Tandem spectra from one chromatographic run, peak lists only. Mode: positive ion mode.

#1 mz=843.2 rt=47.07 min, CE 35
286.0 | 46
301.0 | 509
302.1 | 84
343.1 | 40
433.2 | 82
549.1 | 110
681.1 | 197
682.1 | 62
711.1 | 1000
712.1 | 258

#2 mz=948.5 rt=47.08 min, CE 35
306.1 | 63
432.2 | 51
450.3 | 97
466.2 | 63
468.2 | 1000
469.3 | 258
786.4 | 111
787.5 | 78
930.4 | 167
931.5 | 153

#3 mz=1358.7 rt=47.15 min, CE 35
400.2 | 82
436.2 | 102
454.2 | 180
580.3 | 93
598.2 | 199
616.2 | 1000
744.3 | 70
762.3 | 99
1050.4 | 51
1196.6 | 217
1212.5 | 277
1322.7 | 63
1340.6 | 137

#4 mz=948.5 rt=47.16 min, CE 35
306.2 | 83
450.2 | 124
466.2 | 91
468.2 | 1000
630.3 | 59
768.5 | 42
786.4 | 228
930.4 | 346

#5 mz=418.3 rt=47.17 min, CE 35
135.0 | 71
175.1 | 58
193.0 | 69
211.1 | 1000
355.2 | 55
372.3 | 80
373.0 | 671
374.1 | 165
400.1 | 147
408.7 | 43

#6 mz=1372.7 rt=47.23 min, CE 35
468.2 | 166
594.4 | 45
612.3 | 199
628.3 | 41
630.3 | 1000
758.3 | 73
776.4 | 192
1064.6 | 56
1084.4 | 43
1210.6 | 200
1226.5 | 174
1354.5 | 111

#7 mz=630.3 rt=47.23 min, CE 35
270.1 | 72
306.2 | 66
414.3 | 245
432.3 | 120
450.3 | 372
468.2 | 791
594.2 | 476
612.3 | 1000

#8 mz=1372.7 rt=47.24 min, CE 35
450.2 | 49
468.3 | 150
594.3 | 56
612.2 | 205
628.4 | 57
630.3 | 1000
631.2 | 104
758.2 | 68
776.3 | 131
1064.7 | 44
1210.5 | 175
1211.6 | 52
1226.5 | 171
1227.5 | 56
1354.6 | 72
1355.7 | 48

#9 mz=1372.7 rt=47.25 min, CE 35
450.2 | 57
468.2 | 232
469.2 | 88
594.3 | 42
612.3 | 170
613.3 | 143
628.3 | 68
630.2 | 1000
631.2 | 585
632.3 | 63
758.5 | 47
759.4 | 45
776.2 | 130
777.4 | 162
1065.5 | 54
1193.5 | 47
1210.8 | 63
1211.5 | 255
1226.7 | 47
1227.5 | 238
1355.5 | 160
1356.5 | 53

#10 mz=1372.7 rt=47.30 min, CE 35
450.3 | 50
468.3 | 158
594.4 | 43
612.3 | 161
628.4 | 56
630.3 | 1000
758.4 | 76
776.3 | 165
1064.5 | 44
1084.2 | 42
1210.5 | 184
1226.4 | 159
1354.6 | 124

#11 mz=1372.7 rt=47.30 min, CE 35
450.3 | 63
468.2 | 189
594.3 | 43
612.2 | 181
614.4 | 48
630.3 | 1000
631.4 | 127
776.3 | 116
777.4 | 45
1064.5 | 43
1084.3 | 55
1210.5 | 167
1211.5 | 47
1226.4 | 164
1227.4 | 47
1354.4 | 85
1355.6 | 50

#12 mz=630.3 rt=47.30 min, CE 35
270.2 | 78
306.2 | 65
414.3 | 281
432.2 | 87
450.2 | 371
468.3 | 816
594.3 | 530
612.3 | 1000

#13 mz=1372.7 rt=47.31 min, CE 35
450.3 | 56
468.2 | 186
469.3 | 70
594.3 | 41
595.3 | 45
612.3 | 199
613.3 | 97
628.3 | 58
630.2 | 1000
631.3 | 627
632.3 | 46
758.5 | 50
759.3 | 43
776.4 | 83
777.3 | 109
1085.3 | 56
1210.9 | 57
1211.5 | 224
1226.9 | 94
1227.6 | 231
1355.5 | 181

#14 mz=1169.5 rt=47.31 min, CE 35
781.7 | 1000
1026.0 | 326

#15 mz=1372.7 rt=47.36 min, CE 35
450.3 | 56
468.2 | 230
594.3 | 45
612.3 | 229
628.3 | 62
630.3 | 1000
758.4 | 93
776.3 | 190
1064.5 | 43
1084.3 | 60
1210.6 | 187
1226.6 | 202
1354.5 | 108

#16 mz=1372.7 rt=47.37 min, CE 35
450.3 | 46
468.2 | 216
612.3 | 189
614.3 | 52
628.2 | 51
630.2 | 1000
631.2 | 111
758.3 | 65
776.4 | 143
1210.4 | 202
1211.6 | 56
1226.4 | 177
1227.5 | 56
1354.5 | 95

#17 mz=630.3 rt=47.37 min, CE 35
270.1 | 80
306.2 | 58
414.3 | 254
432.3 | 131
450.2 | 397
468.3 | 893
594.3 | 570
612.2 | 1000

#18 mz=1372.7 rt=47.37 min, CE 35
450.2 | 95
468.3 | 246
469.3 | 148
594.2 | 55
612.3 | 212
613.3 | 155
614.4 | 56
628.2 | 59
629.6 | 104
630.3 | 1000
631.3 | 809
632.4 | 53
758.4 | 73
759.4 | 60
776.3 | 119
777.3 | 131
1085.3 | 55
1210.7 | 94
1211.5 | 271
1227.5 | 233
1228.7 | 54
1355.6 | 204

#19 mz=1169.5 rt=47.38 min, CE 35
1015.2 | 1000

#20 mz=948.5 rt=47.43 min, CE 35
450.3 | 49
468.3 | 196
594.3 | 56
612.3 | 192
613.4 | 49
628.3 | 50
630.3 | 1000
631.4 | 296
786.4 | 72
930.4 | 90
931.4 | 59

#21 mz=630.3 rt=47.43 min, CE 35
270.1 | 42
306.2 | 59
414.2 | 195
415.2 | 208
432.2 | 101
433.3 | 120
450.3 | 269
451.2 | 297
468.2 | 647
469.2 | 647
594.3 | 300
595.3 | 545
612.3 | 517
613.3 | 1000

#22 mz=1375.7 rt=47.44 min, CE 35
468.2 | 249
469.2 | 196
470.4 | 66
612.3 | 179
613.3 | 160
614.3 | 120
629.5 | 84
630.3 | 1000
631.3 | 827
632.3 | 595
759.3 | 88
776.3 | 120
777.3 | 169
778.3 | 131
1066.4 | 75
1086.5 | 63
1211.9 | 146
1212.6 | 305
1227.9 | 96
1228.5 | 234
1229.5 | 60
1356.6 | 243

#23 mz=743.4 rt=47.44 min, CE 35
274.1 | 482
314.5 | 657
404.4 | 235
418.1 | 302
433.3 | 337
440.6 | 493
454.2 | 772
455.3 | 1000
468.2 | 370
495.4 | 968
518.4 | 302
530.4 | 306
579.6 | 347
580.6 | 629
615.4 | 382
629.5 | 757
633.3 | 769
646.5 | 396
648.3 | 281
684.3 | 291
698.7 | 727
699.7 | 349

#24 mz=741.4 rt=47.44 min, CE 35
259.3 | 286
270.7 | 413
271.5 | 342
368.2 | 290
414.2 | 312
433.4 | 638
450.3 | 445
468.5 | 349
469.3 | 777
578.4 | 606
579.5 | 728
594.2 | 269
595.4 | 641
612.2 | 597
613.4 | 1000
627.5 | 774
630.8 | 929
631.5 | 730
681.9 | 425
697.7 | 258
722.1 | 183
723.1 | 504

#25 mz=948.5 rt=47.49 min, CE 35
450.3 | 49
468.2 | 183
594.4 | 64
612.3 | 182
628.4 | 64
630.3 | 1000
786.4 | 68
930.4 | 144

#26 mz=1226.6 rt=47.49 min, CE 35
450.3 | 69
466.3 | 56
468.3 | 1000
612.4 | 58
614.4 | 71
630.3 | 64
756.6 | 54
776.3 | 40
918.5 | 46
920.4 | 52
938.4 | 88
1064.5 | 256
1080.5 | 217
1208.6 | 72

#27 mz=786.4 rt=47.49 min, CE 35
288.2 | 47
304.2 | 110
306.1 | 783
468.2 | 117
606.4 | 56
624.3 | 1000
768.4 | 116

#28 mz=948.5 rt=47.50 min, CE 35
450.3 | 55
468.2 | 176
469.3 | 42
594.3 | 62
612.3 | 187
613.3 | 40
628.3 | 43
630.3 | 1000
631.3 | 215
786.4 | 83
930.4 | 112
931.5 | 47

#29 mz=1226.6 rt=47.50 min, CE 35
450.3 | 70
466.3 | 66
468.2 | 1000
469.3 | 117
614.3 | 130
630.4 | 60
756.5 | 62
776.4 | 52
938.4 | 60
1064.5 | 228
1065.6 | 85
1080.5 | 181
1081.7 | 49
1208.5 | 65
1209.5 | 42

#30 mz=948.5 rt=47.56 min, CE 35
450.3 | 45
468.3 | 200
594.4 | 72
612.4 | 202
628.4 | 55
630.3 | 1000
786.4 | 76
930.5 | 118

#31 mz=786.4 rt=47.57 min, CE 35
288.2 | 44
304.3 | 105
306.1 | 666
468.2 | 71
606.4 | 41
624.4 | 1000
768.5 | 96

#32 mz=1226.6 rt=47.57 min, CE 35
450.2 | 78
466.2 | 74
468.2 | 1000
614.2 | 139
756.4 | 59
918.4 | 42
920.5 | 47
938.3 | 75
1064.5 | 218
1080.4 | 204
1208.6 | 58

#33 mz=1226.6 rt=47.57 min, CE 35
432.3 | 42
450.3 | 94
466.3 | 41
468.2 | 1000
469.2 | 101
614.4 | 109
630.4 | 41
756.4 | 58
938.3 | 71
1064.4 | 198
1065.5 | 95
1080.4 | 150
1081.6 | 55
1208.5 | 63

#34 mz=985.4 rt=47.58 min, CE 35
289.3 | 866
351.1 | 363
455.6 | 750
503.3 | 988
605.2 | 384
643.6 | 1000
823.4 | 354
967.5 | 445

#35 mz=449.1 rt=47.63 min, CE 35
303.1 | 1000

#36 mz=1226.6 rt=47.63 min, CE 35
450.3 | 90
466.3 | 71
468.2 | 1000
614.3 | 110
756.5 | 72
920.4 | 43
938.4 | 68
1064.5 | 215
1080.4 | 179
1208.5 | 73

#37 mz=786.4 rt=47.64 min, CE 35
304.2 | 154
306.1 | 810
468.2 | 80
606.4 | 42
624.4 | 1000
768.4 | 147

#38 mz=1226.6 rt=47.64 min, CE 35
432.3 | 40
450.3 | 78
466.2 | 56
468.2 | 1000
469.2 | 111
614.3 | 101
630.3 | 42
756.5 | 55
938.3 | 43
1064.5 | 194
1065.5 | 75
1080.5 | 147
1081.5 | 56
1208.5 | 67

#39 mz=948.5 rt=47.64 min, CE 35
450.3 | 62
468.3 | 194
594.3 | 73
612.4 | 184
628.4 | 53
630.3 | 1000
786.4 | 80
930.4 | 111

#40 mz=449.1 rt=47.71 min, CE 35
303.1 | 1000

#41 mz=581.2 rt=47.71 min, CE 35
230.9 | 155
241.4 | 136
246.9 | 339
249.1 | 185
287.2 | 413
332.5 | 277
333.3 | 272
365.1 | 190
371.3 | 157
375.1 | 209
401.2 | 349
416.4 | 143
418.8 | 289
435.3 | 280
445.4 | 208
449.2 | 155
522.2 | 191
536.5 | 221
544.8 | 166
545.5 | 354
562.2 | 378
563.1 | 1000

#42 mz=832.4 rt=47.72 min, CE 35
406.4 | 47
746.5 | 66
788.5 | 1000

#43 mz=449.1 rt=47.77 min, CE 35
303.0 | 1000

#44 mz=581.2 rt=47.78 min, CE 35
171.0 | 181
187.1 | 151
231.1 | 629
249.1 | 142
253.1 | 263
265.0 | 618
281.3 | 132
287.0 | 194
315.0 | 208
332.2 | 619
383.2 | 146
401.3 | 195
411.2 | 135
418.2 | 154
419.2 | 593
437.0 | 167
443.2 | 824
508.4 | 187
536.3 | 146
545.2 | 263
562.9 | 1000
564.3 | 151

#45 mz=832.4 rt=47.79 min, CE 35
345.3 | 41
406.3 | 47
746.5 | 54
788.4 | 1000

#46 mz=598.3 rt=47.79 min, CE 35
202.2 | 105
241.3 | 93
262.1 | 129
314.6 | 75
332.3 | 170
359.2 | 159
383.2 | 177
400.9 | 542
415.5 | 131
417.8 | 154
419.0 | 476
432.2 | 386
435.5 | 115
436.4 | 365
452.2 | 520
456.3 | 116
507.5 | 124
537.4 | 126
545.2 | 79
580.4 | 1000
581.3 | 117
589.5 | 86

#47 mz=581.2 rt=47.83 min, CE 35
231.1 | 95
246.9 | 164
253.1 | 238
265.0 | 74
281.1 | 314
287.1 | 139
297.2 | 73
332.5 | 139
333.4 | 87
375.0 | 76
383.2 | 116
400.6 | 74
401.3 | 161
418.6 | 218
419.5 | 112
425.4 | 136
443.3 | 1000
514.2 | 64
536.4 | 114
545.1 | 238
562.5 | 252
563.4 | 208

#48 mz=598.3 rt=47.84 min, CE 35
230.4 | 238
234.3 | 234
325.1 | 227
336.2 | 239
340.4 | 246
343.4 | 335
350.3 | 309
387.0 | 421
400.3 | 300
418.9 | 241
436.2 | 999
452.3 | 333
460.4 | 224
509.7 | 323
516.8 | 1000
542.1 | 232
554.6 | 350
562.0 | 388
566.0 | 246
579.5 | 245
580.5 | 803
581.4 | 534

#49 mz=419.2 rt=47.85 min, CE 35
135.1 | 553
138.9 | 150
145.0 | 274
174.9 | 150
205.1 | 135
248.8 | 137
252.9 | 896
258.1 | 269
273.0 | 539
323.1 | 618
329.5 | 544
330.4 | 644
331.3 | 658
373.0 | 333
373.6 | 240
375.4 | 225
378.2 | 272
389.6 | 1000
390.9 | 167
401.0 | 434
402.3 | 210
419.2 | 360

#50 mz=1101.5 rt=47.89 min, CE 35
673.2 | 386
855.5 | 270
939.5 | 995
1050.1 | 1000

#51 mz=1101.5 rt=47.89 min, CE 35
471.1 | 115
597.2 | 250
694.5 | 733
742.4 | 720
748.4 | 175
909.4 | 581
1016.1 | 348
1083.8 | 1000

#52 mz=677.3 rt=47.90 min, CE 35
238.3 | 93
329.1 | 228
470.3 | 458
482.9 | 209
496.9 | 574
510.3 | 287
516.5 | 399
522.3 | 908
530.4 | 277
538.6 | 337
563.3 | 134
584.1 | 174
613.1 | 430
616.9 | 257
621.9 | 443
659.2 | 1000
660.0 | 144

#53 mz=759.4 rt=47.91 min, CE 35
255.2 | 664
269.4 | 664
287.4 | 331
304.4 | 170
306.2 | 721
307.4 | 675
325.5 | 378
342.2 | 384
451.0 | 754
483.4 | 326
498.9 | 912
503.4 | 339
567.5 | 286
595.5 | 314
597.4 | 625
612.3 | 289
700.4 | 495
702.1 | 547
723.5 | 261
741.4 | 1000
742.3 | 717
746.0 | 902

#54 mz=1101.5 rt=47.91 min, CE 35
531.4 | 187
763.2 | 492
859.4 | 502
974.1 | 334
1032.5 | 351
1072.0 | 673
1082.4 | 298
1085.2 | 1000

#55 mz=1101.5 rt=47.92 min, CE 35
432.3 | 145
475.3 | 168
655.8 | 1000

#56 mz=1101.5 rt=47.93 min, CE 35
410.9 | 174
613.3 | 525
690.2 | 185
777.2 | 318
939.8 | 159
940.6 | 1000
1042.7 | 133
1075.6 | 294
1101.2 | 546

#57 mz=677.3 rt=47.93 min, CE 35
353.1 | 264
468.3 | 271
486.3 | 342
504.7 | 944
553.3 | 276
595.1 | 965
659.5 | 1000

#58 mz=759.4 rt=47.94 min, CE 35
306.1 | 168
364.4 | 262
420.5 | 242
427.5 | 307
468.1 | 187
535.4 | 588
560.3 | 631
575.6 | 298
592.1 | 297
597.5 | 279
614.9 | 1000
637.9 | 581
669.3 | 581
715.0 | 579
759.6 | 315

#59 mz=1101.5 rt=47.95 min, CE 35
578.4 | 241
586.3 | 107
698.3 | 133
733.6 | 116
812.6 | 724
971.6 | 82
1039.9 | 119
1059.6 | 216
1065.3 | 392
1070.8 | 355
1080.6 | 1000
1085.5 | 497

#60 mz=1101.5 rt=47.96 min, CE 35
1101.8 | 1000

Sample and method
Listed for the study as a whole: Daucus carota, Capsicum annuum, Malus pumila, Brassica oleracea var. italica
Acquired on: LTQ-FT (Thermo Fisher Scientific)
Sample: organism: Capsicum annuum; tissue: fruit; isolate: KDRI2022_SE62_KP008
Data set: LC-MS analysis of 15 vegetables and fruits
